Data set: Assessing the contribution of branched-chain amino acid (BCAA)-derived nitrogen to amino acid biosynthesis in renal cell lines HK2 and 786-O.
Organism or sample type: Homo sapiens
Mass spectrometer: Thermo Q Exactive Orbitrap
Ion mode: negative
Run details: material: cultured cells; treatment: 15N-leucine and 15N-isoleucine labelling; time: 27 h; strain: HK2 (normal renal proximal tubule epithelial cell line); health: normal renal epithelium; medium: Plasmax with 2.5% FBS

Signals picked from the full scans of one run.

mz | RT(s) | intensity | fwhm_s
96.979 | 759 | 2.9e5 | 11
158.943 | 759 | 2.2e5 | 188
98.964 | 759 | 1.6e5 | 38
135.944 | 759 | 1.3e5 | 58
149.008 | 759 | 9.5e4 | 11
271.999 | 759 | 9.0e4 | 11
112.015 | 759 | 6.4e4 | 11
185.117 | 759 | 5.2e4 | 44
194.996 | 759 | 5.2e4 | 36
159.965 | 759 | 5.1e4 | 16
536.067 | 760 | 2.2e5 | 10
96.957 | 760 | 2.0e5 | 5
194.916 | 760 | 8.4e4 | 5
382.549 | 760 | 7.8e4 | 8
222.764 | 760 | 7.4e4 | 15
679.804 | 760 | 6.7e4 | 15
156.004 | 760 | 6.2e4 | 10
261.148 | 760 | 5.7e4 | 15
84.009 | 762 | 6.7e5 | 8
532.840 | 762 | 2.9e5 | 59
125.900 | 762 | 1.8e5 | 24
219.166 | 762 | 9.8e4 | 13
221.149 | 762 | 8.5e4 | 14
86.024 | 762 | 6.5e4 | 23
319.043 | 762 | 5.5e4 | 9
581.826 | 763 | 5.2e4 | 8
425.079 | 764 | 1.3e5 | 10
196.940 | 764 | 9.0e4 | 29
130.050 | 764 | 9.0e4 | 292
212.889 | 764 | 7.9e4 | 38
434.803 | 764 | 5.6e4 | 13
356.998 | 765 | 2.2e5 | 11
434.863 | 765 | 2.2e5 | 68
114.019 | 765 | 1.3e5 | 309
125.097 | 765 | 8.4e4 | 42
593.800 | 765 | 6.2e4 | 10
122.024 | 765 | 5.1e4 | 15
98.955 | 767 | 7.8e5 | 18
259.021 | 767 | 6.4e5 | 13
94.993 | 767 | 9.0e4 | 14
196.932 | 768 | 1.9e5 | 36
127.040 | 768 | 7.7e4 | 15
356.988 | 768 | 6.9e4 | 10
108.021 | 768 | 6.3e4 | 6
281.248 | 768 | 5.9e4 | 25
178.880 | 768 | 5.7e4 | 28
125.899 | 769 | 2.4e5 | 21
275.088 | 769 | 2.4e5 | 10
96.950 | 769 | 8.6e4 | 9
570.786 | 769 | 5.4e4 | 38
124.001 | 769 | 5.4e4 | 25
198.892 | 770 | 5.5e5 | 42
198.898 | 770 | 2.7e5 | 52
96.957 | 770 | 1.7e5 | 14
196.884 | 770 | 1.5e5 | 13
652.799 | 770 | 1.4e5 | 35
176.889 | 770 | 1.2e5 | 39
276.084 | 770 | 8.8e4 | 9
177.091 | 770 | 8.7e4 | 63
155.071 | 770 | 5.8e4 | 14
500.984 | 772 | 4.5e5 | 9
402.046 | 772 | 2.7e5 | 9
96.009 | 772 | 2.4e5 | 411
325.064 | 772 | 9.1e4 | 8
742.066 | 772 | 7.8e4 | 9
641.806 | 772 | 5.4e4 | 9
99.925 | 772 | 5.2e4 | 21
96.996 | 772 | 5.2e4 | 33
286.069 | 773 | 3.6e5 | 11
403.007 | 773 | 2.2e5 | 10
212.834 | 773 | 8.5e4 | 105
114.936 | 773 | 7.7e4 | 8
180.066 | 773 | 7.3e4 | 10
461.026 | 773 | 7.1e4 | 8
489.075 | 774 | 9.3e4 | 8
450.827 | 774 | 6.8e4 | 10
336.886 | 775 | 2.1e5 | 91
96.977 | 775 | 1.7e5 | 20
674.780 | 775 | 8.1e4 | 20
100.040 | 775 | 6.2e4 | 27
728.791 | 775 | 5.5e4 | 11
116.934 | 775 | 5.3e4 | 27
138.970 | 777 | 7.4e5 | 20
80.965 | 777 | 2.0e5 | 36
554.822 | 777 | 1.6e5 | 37
196.923 | 777 | 7.6e4 | 24
296.819 | 777 | 7.6e4 | 22
94.030 | 777 | 6.1e4 | 51
179.884 | 778 | 2.3e5 | 43
207.014 | 778 | 1.8e5 | 44
196.886 | 778 | 1.3e5 | 11
213.078 | 778 | 1.0e5 | 275
576.803 | 778 | 9.1e4 | 37
194.900 | 779 | 8.2e5 | 57
402.994 | 779 | 4.2e5 | 24
289.067 | 779 | 1.7e5 | 10
456.845 | 779 | 1.1e5 | 67
387.044 | 779 | 6.3e4 | 9
403.991 | 779 | 5.5e4 | 14
138.019 | 780 | 6.5e5 | 11
103.999 | 780 | 5.9e5 | 43
354.837 | 780 | 3.7e5 | 33
236.022 | 780 | 2.2e5 | 9
196.903 | 780 | 1.2e5 | 32
338.065 | 780 | 1.1e5 | 9
110.975 | 780 | 9.9e4 | 35
392.856 | 780 | 7.6e4 | 9
219.185 | 780 | 7.3e4 | 10
180.882 | 780 | 5.8e4 | 19
548.804 | 780 | 5.6e4 | 14
129.019 | 782 | 5.9e5 | 5
144.110 | 782 | 1.2e5 | 305
117.055 | 782 | 7.4e4 | 44
478.826 | 782 | 5.8e4 | 24
374.833 | 782 | 5.4e4 | 19
84.009 | 783 | 7.1e5 | 28
282.961 | 783 | 3.3e5 | 22
207.102 | 783 | 1.2e5 | 299
249.170 | 783 | 8.8e4 | 45
214.832 | 783 | 8.0e4 | 39
180.980 | 783 | 5.1e4 | 48
116.928 | 784 | 4.1e5 | 27
744.082 | 784 | 2.3e5 | 10
195.050 | 784 | 5.5e4 | 29
371.537 | 786 | 3.7e5 | 13
284.910 | 786 | 2.1e5 | 22
209.029 | 786 | 1.4e5 | 32
127.897 | 786 | 1.1e5 | 115
480.980 | 786 | 9.4e4 | 18
274.056 | 786 | 7.8e4 | 13
334.838 | 786 | 7.5e4 | 32
414.804 | 786 | 5.3e4 | 19
195.991 | 786 | 5.2e4 | 34
179.019 | 786 | 5.1e4 | 18
154.965 | 787 | 6.7e5 | 66
588.073 | 787 | 2.5e5 | 10
80.965 | 787 | 1.5e5 | 10
211.133 | 787 | 6.4e4 | 21
130.087 | 787 | 6.1e4 | 39
234.007 | 787 | 5.8e4 | 19
140.978 | 787 | 5.7e4 | 16
282.952 | 788 | 4.8e5 | 11
196.885 | 788 | 2.4e5 | 19
254.903 | 788 | 2.2e5 | 11
305.068 | 788 | 1.1e5 | 16
158.009 | 788 | 7.0e4 | 33
293.533 | 788 | 6.9e4 | 6
613.141 | 788 | 5.5e4 | 18
98.956 | 789 | 6.5e5 | 18
85.029 | 789 | 4.1e5 | 13
194.927 | 789 | 3.1e5 | 9
118.942 | 789 | 1.2e5 | 16
88.004 | 789 | 6.4e4 | 52
139.022 | 789 | 5.5e4 | 24
116.928 | 791 | 5.6e5 | 9
174.937 | 791 | 3.5e5 | 14
125.900 | 791 | 2.3e5 | 29
151.039 | 791 | 1.4e5 | 274
252.914 | 791 | 1.2e5 | 14
141.092 | 791 | 1.1e5 | 54
272.914 | 791 | 7.5e4 | 16
254.874 | 791 | 6.9e4 | 58
314.895 | 791 | 5.8e4 | 18
111.008 | 792 | 5.2e5 | 18
367.017 | 792 | 4.5e5 | 11
264.942 | 792 | 3.8e5 | 9
611.143 | 792 | 2.0e5 | 13
76.970 | 792 | 1.7e5 | 18
368.013 | 792 | 7.8e4 | 14
216.918 | 792 | 7.0e4 | 18
270.924 | 792 | 5.3e4 | 19
96.971 | 793 | 3.9e5 | 5
266.899 | 793 | 2.4e5 | 11
264.951 | 793 | 2.2e5 | 10
80.965 | 793 | 2.0e5 | 251
261.072 | 793 | 1.8e5 | 10
113.060 | 793 | 8.2e4 | 18
334.956 | 793 | 6.9e4 | 5
306.907 | 793 | 6.2e4 | 8
350.900 | 793 | 5.2e4 | 14
176.926 | 793 | 5.1e4 | 8
352.967 | 794 | 7.5e4 | 9
226.941 | 794 | 7.1e4 | 16
348.901 | 794 | 5.4e4 | 20
148.964 | 794 | 5.4e4 | 9
105.936 | 796 | 7.1e5 | 56
247.056 | 796 | 4.5e5 | 10
125.900 | 796 | 2.3e5 | 22
244.951 | 796 | 1.9e5 | 13
324.918 | 796 | 1.5e5 | 11
246.061 | 796 | 1.4e5 | 10
248.053 | 796 | 8.0e4 | 11
625.945 | 796 | 7.8e4 | 27
430.825 | 796 | 7.0e4 | 23
133.086 | 796 | 5.3e4 | 18
191.016 | 796 | 5.1e4 | 6
88.040 | 797 | 2.6e5 | 5
263.474 | 797 | 2.3e5 | 27
275.871 | 797 | 2.2e5 | 33
322.929 | 797 | 1.0e5 | 10
229.046 | 797 | 8.3e4 | 10
332.889 | 797 | 6.7e4 | 30
603.963 | 797 | 6.5e4 | 20
625.933 | 797 | 6.2e4 | 13
256.235 | 797 | 5.3e4 | 38
94.993 | 798 | 1.2e5 | 29
186.964 | 800 | 1.3e5 | 18
274.056 | 800 | 1.1e5 | 11
276.869 | 800 | 8.6e4 | 20
140.071 | 800 | 6.3e4 | 29
202.942 | 800 | 5.5e4 | 18
116.928 | 801 | 6.3e5 | 9
88.988 | 801 | 4.3e5 | 39
352.849 | 801 | 3.8e5 | 29
330.901 | 801 | 1.6e5 | 19
228.920 | 801 | 1.2e5 | 32
402.010 | 801 | 1.1e5 | 33
145.050 | 801 | 7.7e4 | 35
335.101 | 801 | 7.2e4 | 18
264.473 | 801 | 6.5e4 | 20
390.867 | 801 | 5.7e4 | 19
174.040 | 801 | 5.3e4 | 10
527.954 | 802 | 6.7e5 | 42
529.954 | 802 | 1.5e5 | 44
545.967 | 802 | 8.8e4 | 22
427.018 | 802 | 8.0e4 | 30
176.943 | 802 | 5.5e4 | 18
507.991 | 803 | 1.8e5 | 41
170.996 | 805 | 5.0e5 | 87
88.040 | 805 | 2.4e5 | 8
234.913 | 805 | 2.3e5 | 21
312.890 | 805 | 1.8e5 | 20
219.186 | 805 | 7.9e4 | 14
157.050 | 805 | 6.5e4 | 34
309.100 | 805 | 6.3e4 | 27
111.008 | 806 | 7.2e5 | 9
528.954 | 807 | 2.4e5 | 42
354.060 | 807 | 5.9e4 | 6
189.040 | 808 | 1.7e5 | 11
96.980 | 808 | 6.1e4 | 6
262.056 | 810 | 4.1e5 | 10
118.951 | 810 | 3.2e5 | 10
263.053 | 810 | 7.5e4 | 11
290.967 | 810 | 6.5e4 | 11
75.008 | 810 | 5.1e4 | 74
94.992 | 811 | 1.6e5 | 9
346.055 | 811 | 6.0e4 | 21
190.998 | 811 | 5.3e4 | 11
175.024 | 812 | 9.7e4 | 25
191.003 | 812 | 7.7e4 | 24
87.008 | 813 | 2.6e5 | 33
372.970 | 813 | 8.4e4 | 22
184.954 | 813 | 7.1e4 | 14
244.045 | 813 | 6.2e4 | 14
205.034 | 815 | 1.3e5 | 10
604.068 | 815 | 1.3e5 | 10
358.868 | 815 | 1.1e5 | 70
290.944 | 815 | 9.1e4 | 15
293.996 | 815 | 7.0e4 | 25
275.016 | 815 | 5.4e4 | 16
88.040 | 816 | 2.5e5 | 38
96.977 | 816 | 2.0e5 | 14
138.019 | 817 | 6.0e5 | 17
294.992 | 817 | 2.2e5 | 24
191.012 | 819 | 4.9e5 | 17
191.007 | 819 | 2.0e5 | 23
380.850 | 819 | 7.6e4 | 74
125.900 | 820 | 2.0e5 | 15
112.985 | 820 | 8.2e4 | 295
214.070 | 820 | 5.2e4 | 66
118.951 | 821 | 2.8e5 | 8
192.919 | 821 | 1.2e5 | 213
209.009 | 822 | 7.7e4 | 19
131.034 | 822 | 6.7e4 | 119
190.999 | 822 | 6.0e4 | 14
84.009 | 824 | 6.7e5 | 62
85.029 | 824 | 1.9e5 | 15
191.047 | 824 | 1.9e5 | 25
178.844 | 824 | 5.4e4 | 16
153.066 | 825 | 6.6e5 | 5
117.019 | 825 | 2.4e5 | 97
190.989 | 825 | 1.6e5 | 6
260.891 | 825 | 1.4e5 | 115
304.078 | 825 | 1.1e5 | 10
180.841 | 825 | 6.1e4 | 19
543.934 | 825 | 5.7e4 | 5
94.993 | 826 | 2.3e5 | 19
172.142 | 826 | 6.7e4 | 111
139.022 | 826 | 5.2e4 | 11
191.012 | 827 | 4.0e5 | 9
98.024 | 827 | 2.6e5 | 94
96.967 | 827 | 6.1e4 | 13
96.977 | 829 | 2.0e5 | 24
125.900 | 829 | 2.0e5 | 13
80.917 | 829 | 1.9e5 | 46
76.970 | 829 | 1.8e5 | 20
219.170 | 829 | 1.6e5 | 10
219.163 | 829 | 9.1e4 | 49
174.012 | 829 | 6.7e4 | 16
147.029 | 830 | 2.6e5 | 47
85.029 | 830 | 1.8e5 | 11
191.043 | 830 | 1.3e5 | 8
154.998 | 830 | 1.1e5 | 11
191.049 | 830 | 7.5e4 | 4
96.960 | 831 | 3.2e5 | 6
422.086 | 832 | 3.6e5 | 9
96.977 | 832 | 1.9e5 | 8
204.033 | 832 | 1.7e5 | 13
105.936 | 834 | 7.5e5 | 33
248.022 | 834 | 3.4e5 | 11
125.900 | 834 | 1.9e5 | 11
126.056 | 834 | 5.2e4 | 20
76.970 | 835 | 2.0e5 | 5
117.019 | 835 | 1.9e5 | 13
135.056 | 835 | 1.1e5 | 14
300.884 | 835 | 9.0e4 | 100
132.030 | 835 | 6.5e4 | 60
94.993 | 836 | 2.0e5 | 9
99.925 | 836 | 1.4e5 | 49
442.016 | 836 | 7.0e4 | 39
166.022 | 836 | 5.9e4 | 55
505.928 | 836 | 5.9e4 | 33
137.035 | 836 | 5.6e4 | 206
195.050 | 836 | 5.4e4 | 27
251.961 | 837 | 1.0e5 | 29
239.139 | 839 | 4.2e5 | 255
143.915 | 839 | 2.3e5 | 74
198.953 | 839 | 8.3e4 | 239
121.029 | 840 | 8.0e5 | 37
144.975 | 840 | 3.6e5 | 8
504.928 | 840 | 2.0e5 | 37
80.917 | 840 | 1.9e5 | 8
85.029 | 840 | 1.5e5 | 6
161.045 | 840 | 7.6e4 | 42
484.963 | 840 | 6.2e4 | 29
238.127 | 841 | 1.3e5 | 263
579.026 | 842 | 5.4e5 | 10
103.999 | 842 | 4.2e5 | 52
252.883 | 842 | 2.2e5 | 60
87.008 | 842 | 1.5e5 | 6
402.994 | 842 | 1.1e5 | 37
268.739 | 842 | 5.3e4 | 189
125.899 | 844 | 1.6e5 | 18
94.993 | 845 | 2.2e5 | 9
254.881 | 845 | 2.2e5 | 68
78.919 | 845 | 1.9e5 | 56
332.858 | 845 | 9.4e4 | 41
78.959 | 846 | 6.1e5 | 5
313.930 | 846 | 2.8e5 | 94
330.860 | 846 | 1.0e5 | 47
351.859 | 848 | 6.3e4 | 65
96.977 | 849 | 1.9e5 | 10
85.029 | 849 | 1.4e5 | 81
107.934 | 850 | 3.3e5 | 61
96.973 | 850 | 6.7e4 | 36
194.915 | 850 | 5.7e4 | 14
88.040 | 851 | 2.1e5 | 17
125.900 | 851 | 1.4e5 | 25
94.993 | 854 | 2.5e5 | 13
96.960 | 854 | 2.1e5 | 31
219.164 | 854 | 8.7e4 | 51
99.925 | 855 | 1.2e5 | 18
270.888 | 855 | 8.7e4 | 96
144.975 | 856 | 3.7e5 | 19
402.832 | 856 | 5.2e4 | 50
138.019 | 858 | 5.7e5 | 16
316.849 | 858 | 5.6e4 | 52
131.082 | 862 | 1.4e5 | 18
115.920 | 862 | 9.6e4 | 197
219.185 | 862 | 6.7e4 | 9
146.965 | 863 | 2.5e5 | 14
88.040 | 864 | 2.3e5 | 9
78.919 | 864 | 1.8e5 | 13
129.092 | 866 | 4.6e5 | 197
117.928 | 866 | 2.8e5 | 42
98.967 | 866 | 1.2e5 | 233
134.894 | 866 | 7.1e4 | 83
94.993 | 867 | 3.0e5 | 6
194.895 | 867 | 5.3e4 | 13
481.976 | 868 | 2.7e5 | 51
78.959 | 870 | 4.6e5 | 10
244.170 | 870 | 5.3e4 | 22
164.035 | 871 | 1.9e5 | 215
78.919 | 871 | 1.9e5 | 5
134.047 | 871 | 1.5e5 | 255
120.045 | 871 | 5.8e4 | 206
105.936 | 873 | 5.5e5 | 16
146.965 | 873 | 3.8e5 | 14
118.926 | 873 | 9.2e4 | 118
126.905 | 873 | 7.4e4 | 244
138.019 | 875 | 6.1e5 | 20
94.993 | 875 | 3.0e5 | 13
98.024 | 876 | 2.2e5 | 24
96.977 | 876 | 2.2e5 | 17
78.919 | 876 | 1.9e5 | 5
84.009 | 877 | 7.2e5 | 69
78.959 | 877 | 4.5e5 | 18
209.008 | 877 | 1.6e5 | 16
338.988 | 877 | 1.6e5 | 81
125.900 | 877 | 1.5e5 | 13
